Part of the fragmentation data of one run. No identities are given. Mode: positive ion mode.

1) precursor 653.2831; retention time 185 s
617.3035 7
605.2906 7
604.2938 35
603.2911 100
595.2128 6
594.2101 16
559.2346 14
558.2313 43
545.2244 13
544.2188 34
537.1312 8
535.1368 27
456.1351 8
455.1333 26
427.1398 12
309.1570 6
225.0755 10
72.0819 10

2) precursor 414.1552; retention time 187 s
414.1550 49
355.0808 4
280.1922 5
276.1282 17
275.1256 100
235.1328 18
225.0693 4
162.0414 5
149.0950 5
136.0730 8
130.0320 13
107.0491 13

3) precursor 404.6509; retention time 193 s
383.1136 7
375.1134 7
351.0883 5
323.1967 5
319.0804 6
276.0948 4
275.0915 27
231.0658 7
225.0764 8
134.0444 6
133.0427 100
88.0214 4
86.0962 4

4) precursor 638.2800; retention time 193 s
638.2797 17
580.2089 7
579.2061 22
222.0842 13
221.0807 100

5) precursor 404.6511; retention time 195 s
383.1112 8
371.2172 14
353.2066 12
323.1963 48
319.0808 16
275.0913 16
275.0555 7
231.0653 8
230.1382 58
225.0746 22
212.1279 22
210.1128 10
196.1333 9
194.1169 8
181.0495 9
164.1065 29
133.0426 100
86.0965 12

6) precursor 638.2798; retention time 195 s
638.2795 19
580.2103 5
579.2055 16
222.0841 13
221.0806 100

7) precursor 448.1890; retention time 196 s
448.1889 15
419.6554 15
419.1537 58
418.6520 100
411.1079 7
383.1128 8
382.1720 27
351.0861 7
342.1218 16
319.0809 6
231.0659 7
225.0756 33
220.1190 39
202.1087 16
195.0648 21
181.0497 14
160.0614 9
148.0616 52

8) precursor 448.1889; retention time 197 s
448.1890 9
427.1386 5
419.6554 14
419.1536 52
418.6520 100
383.1125 6
382.1718 17
351.0864 5
342.1211 7
248.1139 6
225.0757 16
220.1191 34
202.1084 16
195.0650 55
181.0494 6
160.0614 10
151.0388 11
148.0614 45

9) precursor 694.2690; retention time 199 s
694.2678 34
637.2020 8
636.1995 37
635.1951 100
474.1441 5
473.1444 20

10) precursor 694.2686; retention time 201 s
694.2678 48
637.2042 9
636.1993 36
635.1957 100
532.2170 9
474.1435 7
473.1438 26
455.1337 5
427.1389 5
319.0807 6
225.0748 5

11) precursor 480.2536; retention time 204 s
426.2222 9
408.2125 6
397.2137 6
396.2129 24
297.1438 16
285.1442 8
277.1182 5
267.1340 5
265.1173 8
237.1237 15
226.0782 14
225.0752 100
219.1332 5
216.1225 26
198.1119 8
181.0489 15
180.1013 6
150.0908 11

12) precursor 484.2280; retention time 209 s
221.1216 6
220.1190 64
202.1084 19
149.0637 6
148.0614 100
136.0615 5
105.0333 12

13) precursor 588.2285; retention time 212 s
588.2281 50
382.1718 6
221.1212 12
220.1189 100
207.0645 6
203.1116 5
202.1083 41
160.0614 14

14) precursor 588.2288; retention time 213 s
588.2282 46
251.0913 7
221.1221 13
220.1188 100
207.0652 7
203.1132 5
202.1088 36
160.0611 17
110.0701 5

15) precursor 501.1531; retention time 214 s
501.1523 16
351.1063 6
295.0952 7
221.0804 11
208.0683 13
207.0650 100
175.0390 38
147.0436 8
134.0453 5
133.0426 94

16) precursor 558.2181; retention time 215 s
558.2192 100
556.2393 32
502.2194 8
472.2051 11
418.6505 7
383.1745 10
382.1733 47
373.1397 6
307.1276 8
290.1614 8
279.1345 19
230.1379 9
220.1196 33
216.1232 13
202.1087 10
177.0539 21
150.0902 8
148.0618 42

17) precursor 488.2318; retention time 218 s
486.1967 48
431.1619 4
430.1577 28
429.1536 100
414.1305 6
275.0912 4
263.1384 7
244.0925 9
220.1191 30
216.0976 11
202.1087 6
148.0615 25
137.0597 5

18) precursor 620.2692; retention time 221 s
620.2684 41
562.1990 27
561.1957 85
558.0153 30
544.1882 12
543.1860 40
540.0056 100
477.9892 37
475.9939 18
455.9873 17
415.9710 15
413.9770 12
399.1428 20
393.9702 21
382.1371 20
381.1335 88
369.1336 11
351.9599 10

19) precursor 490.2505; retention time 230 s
431.1706 4
222.0840 16
221.0808 100
177.0546 12
145.0281 4

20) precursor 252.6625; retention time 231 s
224.1745 8
197.1669 5
152.1431 5
129.1015 52
121.0842 7
120.0801 100
116.0702 17
107.0477 4
104.0572 4
103.0535 30
93.0696 4
91.0535 4
84.0801 40
70.0660 9

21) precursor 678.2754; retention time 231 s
678.2780 15
676.3484 5
676.2867 6
675.3204 6
369.1173 14
351.1076 6
342.2354 5
326.1491 6
310.1636 10
252.0951 11
251.0919 100
225.0742 7
207.0654 46
201.1237 5
175.0393 7
136.0761 5
120.0819 8
86.0960 7

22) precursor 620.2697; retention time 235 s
620.2694 17
562.1993 17
561.1960 52
540.0056 10
399.1442 5
383.1431 6
382.1368 25
381.1336 100
369.1333 6

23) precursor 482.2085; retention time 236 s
474.1479 4
473.1433 17
452.6721 6
427.1395 8
423.1371 10
275.0906 7
196.0688 10
195.0652 100
179.0714 6
151.0394 38
147.0439 12
119.0491 6
107.0488 5

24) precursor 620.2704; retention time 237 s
620.2709 11
562.1998 12
561.1969 38
558.0170 29
541.0081 10
540.0057 100
477.9899 35
475.9939 20
455.9879 18
415.9718 13
413.9769 12
393.9710 20
382.1377 19
381.1336 78
351.9594 6
331.9531 11
220.1194 6
195.0651 59

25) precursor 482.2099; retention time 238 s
473.1451 10
453.1717 4
452.6715 5
427.1387 10
423.1366 7
275.0894 6
251.0916 5
229.1551 12
196.0687 11
195.0654 100
179.0691 4
151.0387 36
147.0436 12
129.1021 5
120.0823 5
119.0487 4
107.0496 9

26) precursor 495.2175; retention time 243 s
473.1439 15
466.1812 6
465.6801 9
436.1433 21
427.1397 8
319.0815 6
275.0918 6
225.0760 6
222.0840 14
221.0807 100
177.0544 21
147.0441 7
145.0283 8

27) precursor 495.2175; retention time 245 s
474.1474 4
473.1445 15
465.6799 6
436.1438 17
427.1389 8
319.0825 5
275.0913 7
225.0763 4
222.0840 14
221.0809 100
177.0546 22
147.0439 7
145.0284 9

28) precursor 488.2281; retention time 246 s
430.1580 9
429.1545 35
413.1502 4
412.1479 26
411.1442 100
400.1472 7
399.1446 27
396.1218 7
339.1235 11
321.1121 5
307.0973 9
191.0703 4

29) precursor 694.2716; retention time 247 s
694.2725 100
383.1755 4
382.1711 22
251.0905 28
236.1057 5
221.1222 13
221.0820 4
220.1199 93
207.0679 16
203.1103 6
202.1095 43
160.0622 9
107.0508 7

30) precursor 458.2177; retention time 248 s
400.1472 8
399.1439 32
382.1370 28
381.1335 100
370.1372 7
369.1336 30
366.1106 9
349.1074 4
309.1125 11
294.0887 5
291.1007 4
277.0862 7

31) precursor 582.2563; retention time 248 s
582.2566 52
580.2943 5
523.1959 6
476.2153 4
316.1769 18
298.1667 16
269.1401 8
222.0844 14
221.0809 100
210.1349 7
192.1245 27
177.0546 5
150.0774 5

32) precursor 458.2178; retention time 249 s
400.1467 9
399.1435 28
383.1396 4
382.1372 26
381.1335 100
370.1371 7
369.1337 30
366.1107 8
309.1122 11
294.0894 5
291.1021 6
277.0867 9
161.0589 4

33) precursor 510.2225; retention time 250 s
473.1452 14
451.1487 6
427.1400 6
319.0807 5
275.0912 9
252.0947 14
251.0915 100
225.0769 5
207.0651 11
175.0386 8
147.0436 9

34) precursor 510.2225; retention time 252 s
473.1454 5
455.1338 4
411.1068 8
383.1149 4
319.0808 16
252.0946 14
251.0918 100
225.0762 12
207.0659 11
175.0395 8
147.0434 9

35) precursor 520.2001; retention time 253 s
520.2004 30
462.1294 14
461.1265 55
459.1119 8
417.0990 17
384.1214 9
371.1132 11
357.1338 21
343.1173 12
326.1125 15
325.1074 42
251.0906 7
222.0837 14
221.0815 100
179.0705 11
177.0550 12
147.0429 7
131.0160 48

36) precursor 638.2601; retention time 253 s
638.2596 34
579.1819 9
486.1999 11
474.1542 5
473.1467 24
455.1347 6
429.1205 11
412.1113 28
411.1083 76
383.1138 6
320.0838 7
319.0817 59
252.0945 7
251.0913 100
231.0621 5
225.0755 28
179.0710 12
107.0491 12

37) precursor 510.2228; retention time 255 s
480.6870 6
473.1447 14
451.1497 9
427.1395 6
343.1177 6
299.0899 4
275.0925 10
252.0955 14
251.0915 100
207.0662 11
175.0392 9
165.0545 6
147.0437 8
107.0494 4

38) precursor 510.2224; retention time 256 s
480.6848 5
473.1447 12
451.1487 6
427.1400 6
275.0914 8
252.0946 16
251.0916 100
221.0807 5
207.0651 12
175.0389 8
147.0444 8
119.0486 5

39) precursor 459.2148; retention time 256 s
399.1447 4
381.1333 14
252.0949 16
251.0915 100
207.0653 7
175.0387 6

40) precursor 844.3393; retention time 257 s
844.3379 57
842.3200 15
792.4473 7
787.2696 6
786.2679 15
785.2714 28
448.2188 24
403.1415 6
286.1750 12
251.0929 8
226.1194 10
222.0842 15
221.0815 100
208.0691 7
207.0654 48
179.0720 12
177.0563 7
107.0498 7

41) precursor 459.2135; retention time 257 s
381.1343 7
252.0947 17
251.0915 100
211.0958 26
207.0665 9
183.0651 7
175.0411 7
155.0699 5
107.0481 6

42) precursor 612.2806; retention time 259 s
612.2823 25
610.2790 4
609.2770 11
554.2081 4
553.2057 11
358.1378 22
357.1341 100
271.0983 6
252.0942 8
251.0922 48
208.0689 4
207.0660 27
166.0568 4
165.0547 49
107.0498 7

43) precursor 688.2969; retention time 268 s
688.2955 100
686.3152 10
685.3137 15
583.2545 12
582.2565 33
474.1677 12
444.1550 15
420.1934 9
316.1726 13
311.1377 9
298.1683 12
262.0845 12
256.1188 39
251.0911 11
195.0685 15
150.0785 10
121.0277 20
107.0492 23

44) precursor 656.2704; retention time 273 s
656.2701 14
597.1966 9
403.1387 5
208.0686 4
207.0655 34
196.0689 11
195.0654 100
179.0702 13
151.0391 8
147.0442 11

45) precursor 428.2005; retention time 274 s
270.1135 8
251.0904 5
206.0269 5
183.0294 5
182.0356 12
181.0315 100
164.0708 5
137.0051 14
107.0497 18

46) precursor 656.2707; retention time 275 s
656.2703 12
597.1969 7
403.1387 5
208.0688 5
207.0655 43
196.0688 11
195.0654 100
179.0706 13
175.0392 5
151.0387 8
147.0439 12

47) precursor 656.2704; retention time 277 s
656.2693 15
598.1993 4
597.1960 12
403.1390 11
208.0686 7
207.0653 61
196.0688 12
195.0653 100
179.0702 17
175.0390 7
151.0391 9
147.0441 16

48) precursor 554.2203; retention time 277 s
554.2207 25
495.1462 5
390.1064 6
389.1054 28
340.1231 6
297.0746 8
285.1113 6
285.0628 6
284.0672 14
283.0632 100
281.0477 21
271.0977 11
240.0396 15
239.0378 89
172.0388 11
165.0533 5
146.0589 10
107.0493 72

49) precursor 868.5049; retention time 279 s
868.5057 100
230.1138 1

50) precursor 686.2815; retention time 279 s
686.2802 11
403.1392 4
226.0795 12
225.0759 100
221.0785 6
207.0654 33
181.0504 5
179.0706 8
147.0442 7
107.0494 7

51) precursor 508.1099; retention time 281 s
192.0659 13
174.0555 36
147.0628 10
146.0599 100
107.0485 15

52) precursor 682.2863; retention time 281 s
682.2856 12
624.2155 5
623.2122 13
403.1395 5
222.0844 15
221.0811 100
208.0687 4
207.0654 37
179.0703 15
177.0546 6
175.0390 5
147.0439 13

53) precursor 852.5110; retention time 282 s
852.5107 100

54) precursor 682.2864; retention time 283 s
682.2866 11
624.2156 4
623.2122 12
222.0845 13
221.0812 100
207.0655 32
179.0703 12
177.0547 5
147.0442 10

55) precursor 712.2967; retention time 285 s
712.2965 13
653.2224 5
403.1392 4
252.0952 15
251.0918 100
207.0654 27
179.0703 10
175.0391 4
147.0442 7

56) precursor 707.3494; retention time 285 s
653.2229 5
403.1392 4
251.0917 100
207.0655 24
179.0704 8
147.0441 6

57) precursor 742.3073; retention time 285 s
742.3126 18
335.0904 6
328.1357 4
252.0948 9
251.0917 100
236.1099 5
221.0809 5
209.0781 5
207.0645 43
178.0563 5
177.0550 16
175.0400 4
107.0494 13

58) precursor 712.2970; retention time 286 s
712.2963 10
252.0952 15
251.0918 100
207.0655 22
179.0704 7
147.0439 6

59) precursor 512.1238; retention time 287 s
509.2958 9
342.1325 18
341.1300 100
340.1235 68
283.0598 14
282.0550 52
281.0481 97
267.0316 14
252.0405 13
251.0898 9
251.0372 60
211.0391 7
210.0346 56
178.0607 7
177.0535 15
129.1042 7
107.0490 74
86.0976 7

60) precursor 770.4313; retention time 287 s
770.4318 100
768.4155 12
608.3765 2
178.0573 7
177.0547 55
145.0300 3
87.0438 3

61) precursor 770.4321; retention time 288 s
770.4314 100
768.4139 13
178.0586 6
177.0544 68
107.0494 4
87.0431 5

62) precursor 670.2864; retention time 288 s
670.2861 13
611.2126 9
417.1549 4
207.0653 38
196.0685 10
195.0654 100
193.0858 20
162.0668 5
151.0395 7

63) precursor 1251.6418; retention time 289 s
1251.6342 100
1145.5847 10
1068.5233 12
968.4650 21
967.4756 59
966.4716 99
869.4130 12
860.4208 14
836.4808 13
835.4655 31
708.4077 9
707.4045 25
637.3803 8
636.3745 43
618.3669 12
550.2969 19
423.2454 9
422.2393 20

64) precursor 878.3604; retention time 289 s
878.3590 40
820.2896 9
819.2851 19
222.0848 13
221.0812 100
207.0651 23
205.0500 6
179.0702 17
177.0539 4
147.0447 8

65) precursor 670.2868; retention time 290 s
670.2844 9
622.0288 7
611.2160 4
562.2579 4
355.1648 5
208.0699 6
207.0648 30
196.0691 12
195.0654 100
193.0854 17
175.0387 5
151.0383 9
107.0492 5

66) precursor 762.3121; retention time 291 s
762.3127 18
704.2411 6
703.2365 10
221.0803 5
207.0658 18
196.0691 12
195.0656 100
151.0368 5
107.0495 8

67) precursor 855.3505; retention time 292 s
801.3131 44
772.3065 36
771.3004 45
695.2701 49
677.2625 24
666.2642 29
665.2627 63
403.1544 21
385.1392 39
367.1273 24
357.1412 20
356.1305 19
355.1306 100
327.1332 59
311.1385 41
294.1135 20
264.1227 20
107.0505 19

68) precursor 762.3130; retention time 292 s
762.3107 37
704.2416 6
703.2371 16
509.1833 9
313.1081 12
207.0651 31
196.0689 11
195.0652 100
179.0706 11
151.0382 4
147.0446 8
107.0486 9

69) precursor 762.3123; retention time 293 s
762.3156 28
703.2389 11
509.1797 5
313.1084 5
208.0694 6
207.0653 40
196.0688 15
195.0653 100
184.0728 4
179.0710 13
151.0398 5
147.0446 14
107.0485 10

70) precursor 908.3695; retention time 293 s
908.3692 42
850.3030 4
849.2983 7
252.0960 16
251.0920 100
207.0658 19
205.0492 6
179.0709 9

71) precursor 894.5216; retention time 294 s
894.5208 100
892.4623 4
891.4326 4
790.3463 5
458.2193 3
431.1632 3
408.1946 3
315.1324 5
311.1499 3
251.0928 8
236.1142 3
207.0652 4
107.0492 6

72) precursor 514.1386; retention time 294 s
514.1399 13
369.0273 8
312.1754 21
311.1733 100
310.1636 8
253.1021 12
252.0993 73
251.0921 54
209.0809 22
207.0657 9
198.0328 7
197.0269 17
180.0782 13
177.0549 6
167.0699 60
145.1090 9
127.0746 6
107.0487 24

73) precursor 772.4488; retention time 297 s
772.4445 100
770.4358 16
713.2258 8
712.2164 19
611.7749 4
468.2042 5
464.1704 4
279.1153 5
251.0956 4
236.1098 8
221.0872 3
178.0601 11
177.0543 54
121.0283 5
108.0514 4
107.0491 13
87.0426 4
86.0973 3

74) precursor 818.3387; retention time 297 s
818.3376 29
760.2710 5
759.2640 15
313.1060 7
252.0948 6
251.0923 46
222.0842 15
221.0807 100
209.0798 6
208.0684 4
207.0653 20
177.0539 4
107.0486 5

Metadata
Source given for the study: food metagenome
Mass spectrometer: maXis
Preparation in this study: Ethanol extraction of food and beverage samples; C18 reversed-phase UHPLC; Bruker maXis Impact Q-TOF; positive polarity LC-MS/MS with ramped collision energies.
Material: food and beverage
Method: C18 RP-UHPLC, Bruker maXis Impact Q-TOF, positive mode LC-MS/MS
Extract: ethanol
Project: Global Foodomics dataset 3500
MassIVE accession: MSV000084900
